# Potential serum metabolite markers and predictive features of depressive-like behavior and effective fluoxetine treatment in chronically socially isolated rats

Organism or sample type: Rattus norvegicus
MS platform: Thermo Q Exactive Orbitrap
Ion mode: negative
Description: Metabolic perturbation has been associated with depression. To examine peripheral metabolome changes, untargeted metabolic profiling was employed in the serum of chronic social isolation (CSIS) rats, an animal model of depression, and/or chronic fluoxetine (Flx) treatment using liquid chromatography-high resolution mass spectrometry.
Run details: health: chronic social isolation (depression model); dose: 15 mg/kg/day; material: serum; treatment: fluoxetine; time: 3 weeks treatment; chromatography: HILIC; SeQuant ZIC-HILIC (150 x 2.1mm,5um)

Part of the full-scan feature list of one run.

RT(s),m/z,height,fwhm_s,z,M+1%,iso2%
248,225.044,5.2e4,16,-,-,-
248,221.012,1.7e4,29,-,-,-
248,341.081,1.6e4,20,-,-,-
248,307.066,1.5e4,16,-,-,-
248,185.119,1.3e4,46,-,-,-
248,118.006,1.3e4,16,-,-,-
248,124.042,1.1e4,26,-,-,-
251,241.977,1.5e5,16,-,-,-
251,220.047,1.4e5,29,-,-,-
251,148.034,7.5e4,42,-,-,-
251,132.047,6.5e4,20,-,-,-
251,135.031,3.5e4,65,-,-,-
251,375.087,2.4e4,16,-,-,-
251,435.075,2.3e4,13,-,-,-
251,306.102,1.6e4,26,-,-,-
251,153.020,1.1e4,29,-,-,-
251,145.015,1.1e4,42,-,-,-
254,103.041,5.3e5,52,-,-,-
254,91.004,3.8e5,59,-,-,-
254,185.023,2.7e5,16,-,-,-
254,128.037,2.3e5,26,-,-,-
254,179.036,1.9e5,26,1,11,-
254,135.046,1.7e5,23,-,-,-
254,71.014,1.4e5,29,-,-,-
254,178.881,1.2e5,20,-,-,-
254,115.022,1.1e5,42,-,-,-
254,197.809,1.0e5,16,-,-,-
254,239.077,9.5e4,16,-,-,-
254,187.020,8.5e4,16,-,-,-
254,195.811,7.9e4,13,-,-,-
254,180.880,5.7e4,26,-,-,-
254,303.072,5.5e4,23,-,-,-
254,609.365,4.7e4,16,-,-,-
254,151.008,4.2e4,20,-,-,-
254,199.806,3.8e4,16,-,-,-
254,135.028,3.6e4,23,-,-,-
254,194.998,3.6e4,16,-,-,-
254,758.289,3.4e4,20,-,-,-
254,138.031,2.9e4,16,-,-,-
254,107.052,2.8e4,10,-,-,-
